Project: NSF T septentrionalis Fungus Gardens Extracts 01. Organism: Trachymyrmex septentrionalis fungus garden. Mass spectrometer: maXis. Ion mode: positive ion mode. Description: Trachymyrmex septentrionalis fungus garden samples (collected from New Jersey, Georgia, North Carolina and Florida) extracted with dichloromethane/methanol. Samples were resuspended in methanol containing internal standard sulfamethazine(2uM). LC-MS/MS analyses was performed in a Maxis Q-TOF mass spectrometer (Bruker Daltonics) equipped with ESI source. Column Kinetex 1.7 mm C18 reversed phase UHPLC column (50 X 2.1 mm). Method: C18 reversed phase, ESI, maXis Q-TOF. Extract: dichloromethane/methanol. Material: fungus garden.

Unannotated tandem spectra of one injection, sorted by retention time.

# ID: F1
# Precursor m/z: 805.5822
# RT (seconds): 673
> 175.1104;15
> 184.0756;32
> 257.2294;23
> 328.3078;16
> 342.0159;17
> 549.4716;17
> 575.5033;22
> 620.4877;16
> 661.5406;18
> 687.4979;15
> 689.5722;21
> 734.4783;16
> 803.5939;44
> 805.5811;100
//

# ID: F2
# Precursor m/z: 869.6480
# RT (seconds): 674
> 205.1886;4
> 308.2697;7
> 321.2362;5
> 343.3415;5
> 359.2380;5
> 533.2528;8
> 551.5222;5
> 578.5352;4
> 592.2664;18
> 593.2784;46
> 594.2752;5
> 815.5187;5
> 867.6473;4
> 869.6479;100
//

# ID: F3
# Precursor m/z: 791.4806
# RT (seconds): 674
> 198.9728;36
> 219.0272;10
> 225.0475;9
> 371.2388;10
> 424.3346;10
> 440.2981;11
> 501.2584;15
> 523.2523;15
> 528.4938;11
> 620.4766;9
> 788.6059;9
> 789.5453;11
> 789.6667;10
> 791.4748;100
//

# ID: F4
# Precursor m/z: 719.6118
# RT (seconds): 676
> 286.1356;15
> 327.0838;13
> 460.3174;15
> 461.2128;21
> 523.4672;13
> 549.4912;25
> 579.3494;14
> 675.5291;13
> 705.4992;20
> 716.5704;14
> 717.4316;17
> 717.5424;15
> 717.7291;14
> 719.6121;100
//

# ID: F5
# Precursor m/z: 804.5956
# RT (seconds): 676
> 277.0725;22
> 310.1352;22
> 326.2760;25
> 335.1727;27
> 437.3468;23
> 584.3926;21
> 619.4700;43
> 622.4975;24
> 648.5073;28
> 673.6313;23
> 747.5836;21
> 801.6035;32
> 802.6819;30
> 804.5856;100
//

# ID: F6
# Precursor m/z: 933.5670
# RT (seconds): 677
> 412.1566;23
> 503.2469;15
> 582.2466;18
> 591.2203;23
> 609.4131;19
> 623.2460;100
> 624.2472;45
> 655.2766;85
> 656.2760;23
> 661.2251;17
> 870.6609;19
> 915.5315;17
> 931.5861;17
> 931.7306;18
//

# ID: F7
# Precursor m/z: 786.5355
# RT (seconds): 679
> 254.1158;5
> 319.2274;5
> 495.2616;34
> 496.2648;12
> 551.3246;99
> 552.3282;31
> 553.3417;11
> 607.3934;100
> 608.4089;15
> 609.3958;9
> 663.4515;22
> 664.4496;11
> 665.4583;5
> 712.5178;5
//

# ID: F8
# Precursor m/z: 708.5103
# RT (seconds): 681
> 439.1938;5
> 495.2699;38
> 496.2707;19
> 551.3251;100
> 552.3315;29
> 607.3928;63
> 608.3931;31
> 609.3907;14
> 647.4242;6
> 663.4513;42
> 664.4554;11
> 687.4357;7
> 704.3544;4
//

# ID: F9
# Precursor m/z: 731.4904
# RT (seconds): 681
> 552.3356;19
> 607.3979;19
> 608.4098;18
> 647.4274;22
> 648.4258;20
> 686.4448;93
> 687.4427;100
> 688.4432;19
> 689.4599;11
> 692.4329;10
> 692.9022;18
> 721.3933;10
> 722.3615;13
> 729.5953;10
//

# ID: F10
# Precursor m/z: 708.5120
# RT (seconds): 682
> 439.2016;5
> 495.2670;48
> 496.2657;14
> 551.3295;94
> 552.3320;29
> 553.3397;7
> 607.3903;100
> 608.3932;34
> 609.4078;4
> 647.4221;5
> 663.4526;37
> 664.4550;10
> 687.4490;7
//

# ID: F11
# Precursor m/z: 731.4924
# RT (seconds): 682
> 495.2667;10
> 551.3277;8
> 607.3897;5
> 608.3879;4
> 647.4167;7
> 662.5660;5
> 685.4442;7
> 686.4377;56
> 687.4393;100
> 688.4465;22
> 689.4290;5
//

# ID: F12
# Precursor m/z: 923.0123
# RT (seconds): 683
> 257.1367;17
> 261.1330;11
> 569.1993;11
> 591.2630;11
> 591.7927;10
> 607.2599;13
> 623.2357;12
> 641.3086;24
> 647.2582;8
> 790.0062;13
> 919.5842;25
> 920.6151;21
> 921.5104;98
> 923.0079;100
//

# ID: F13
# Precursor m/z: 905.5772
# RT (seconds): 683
> 245.1031;6
> 555.2391;16
> 591.2560;7
> 593.2611;5
> 609.2603;5
> 631.2573;4
> 675.3206;6
> 676.3245;4
> 873.5830;3
> 887.5669;5
> 888.5712;4
> 903.5632;13
> 903.6903;5
> 905.5800;100
//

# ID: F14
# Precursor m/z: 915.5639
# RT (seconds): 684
> 531.2333;12
> 577.2437;77
> 579.2631;22
> 588.2775;11
> 636.2614;40
> 637.2681;100
> 638.2668;22
> 639.2780;44
> 685.4246;15
> 751.6218;15
> 855.7189;12
> 885.5563;21
> 886.5396;12
> 915.5587;57
//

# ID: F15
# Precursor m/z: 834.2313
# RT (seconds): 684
> 225.0479;21
> 239.0957;25
> 240.1008;19
> 267.0002;13
> 281.0512;21
> 285.0079;23
> 299.0681;37
> 355.0680;100
> 356.0756;20
> 357.0712;15
> 359.0233;21
> 503.1136;16
> 504.1053;15
> 718.6292;12
//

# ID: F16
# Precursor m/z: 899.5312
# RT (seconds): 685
> 275.0879;19
> 591.2621;63
> 607.2452;20
> 609.2647;22
> 623.2592;28
> 623.3082;19
> 625.2495;17
> 635.2977;22
> 661.3112;26
> 797.6216;19
> 867.5495;21
> 885.5540;51
> 886.5551;19
> 899.5278;100
//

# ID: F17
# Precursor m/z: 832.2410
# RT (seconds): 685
> 221.0851;16
> 225.0427;52
> 239.0948;43
> 281.0490;27
> 299.0595;74
> 300.0622;25
> 341.0183;20
> 355.0677;100
> 356.0721;29
> 357.0695;21
> 359.0321;20
> 415.0364;18
> 416.0403;23
> 418.9897;16
//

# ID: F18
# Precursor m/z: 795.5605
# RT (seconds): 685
> 235.0452;11
> 337.0893;9
> 511.2855;23
> 511.3182;11
> 539.3174;14
> 561.4543;8
> 577.5237;9
> 607.3935;13
> 791.4769;9
> 792.4795;14
> 792.5251;9
> 793.4918;25
> 793.6003;14
> 795.5535;100
//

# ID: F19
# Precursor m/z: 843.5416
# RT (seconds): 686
> 223.1482;6
> 239.1002;6
> 245.2090;6
> 374.3075;7
> 473.2698;6
> 503.2434;24
> 504.2409;26
> 565.2441;100
> 566.2404;28
> 643.3451;7
> 840.5242;7
> 840.6339;7
> 840.8135;10
> 841.7547;14
//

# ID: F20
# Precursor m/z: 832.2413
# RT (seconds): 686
> 221.0845;18
> 225.0428;19
> 239.0956;24
> 281.0532;16
> 285.0115;12
> 299.0603;46
> 300.0604;13
> 341.0185;14
> 355.0708;100
> 356.0698;33
> 357.0696;27
> 359.0274;25
> 415.0431;20
> 429.0846;15
//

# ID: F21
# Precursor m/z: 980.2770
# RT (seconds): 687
> 221.0835;43
> 225.0464;20
> 239.0965;25
> 281.0500;31
> 295.1006;25
> 299.0632;54
> 300.0672;21
> 355.0711;100
> 356.0732;30
> 357.0670;24
> 415.0378;25
> 429.0962;49
> 431.0912;31
> 569.2113;23
//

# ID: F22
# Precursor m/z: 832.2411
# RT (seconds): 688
> 221.0846;12
> 225.0431;17
> 239.0959;33
> 281.0502;23
> 285.0086;13
> 299.0602;44
> 301.0587;9
> 341.0191;10
> 355.0692;100
> 356.0704;27
> 357.0676;14
> 359.0299;16
> 415.0345;16
> 489.0533;9
//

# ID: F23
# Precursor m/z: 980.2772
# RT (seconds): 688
> 239.0947;51
> 281.0510;27
> 299.0627;100
> 355.0728;84
> 356.0692;46
> 359.0347;50
> 415.0398;38
> 429.0906;47
> 503.1100;78
> 569.2232;33
> 591.1993;26
> 667.2201;28
> 923.5268;45
> 945.5135;34
//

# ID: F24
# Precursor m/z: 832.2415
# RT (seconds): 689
> 225.0434;11
> 239.0959;31
> 281.0495;16
> 285.0099;11
> 299.0619;45
> 300.0623;11
> 341.0183;12
> 355.0703;100
> 356.0721;30
> 357.0679;15
> 359.0316;20
> 415.0378;22
> 416.0418;10
> 429.0872;11
//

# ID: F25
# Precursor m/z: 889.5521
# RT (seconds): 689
> 551.2220;32
> 552.2267;23
> 593.2765;25
> 594.2805;28
> 607.2766;24
> 609.2607;28
> 610.2769;16
> 611.2512;100
> 885.7271;21
> 886.5503;37
> 886.7133;37
> 887.5637;50
> 887.7321;18
> 889.5435;82
//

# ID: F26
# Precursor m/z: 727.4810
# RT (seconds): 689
> 176.9857;14
> 207.1005;15
> 215.0878;14
> 278.2553;14
> 283.2662;15
> 381.3515;18
> 393.3146;16
> 433.3250;27
> 434.3266;31
> 685.4232;100
> 686.4515;31
> 723.6089;15
> 724.6742;16
> 727.4817;69
//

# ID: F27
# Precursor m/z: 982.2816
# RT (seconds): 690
> 225.0456;22
> 239.0968;32
> 299.0631;100
> 301.0646;25
> 341.0146;28
> 355.0686;66
> 356.0706;22
> 359.0306;38
> 415.0410;31
> 417.0255;23
> 429.0869;54
> 430.0888;37
> 503.1055;37
> 923.5219;30
//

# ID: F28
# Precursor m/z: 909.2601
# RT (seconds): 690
> 221.0815;47
> 225.0443;31
> 239.0989;32
> 240.0963;58
> 299.0599;56
> 355.0696;65
> 357.0688;32
> 359.0268;48
> 429.0865;100
> 557.2203;90
> 626.2659;57
> 627.2719;85
> 905.5707;52
> 906.5870;36
//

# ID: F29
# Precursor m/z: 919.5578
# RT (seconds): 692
> 476.2566;15
> 506.2721;15
> 563.2688;19
> 569.2458;14
> 578.2893;46
> 579.2903;27
> 591.2514;24
> 604.2681;15
> 607.2524;14
> 622.2811;27
> 901.5401;27
> 902.5562;40
> 903.5564;13
> 919.5548;100
//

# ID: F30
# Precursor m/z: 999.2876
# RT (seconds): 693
> 223.0628;17
> 281.0536;13
> 299.0624;29
> 341.0156;12
> 355.0722;100
> 356.0695;30
> 357.0728;17
> 359.0287;36
> 360.0344;13
> 361.0282;11
> 371.1041;38
> 429.0879;42
> 430.0863;17
> 446.1288;12
//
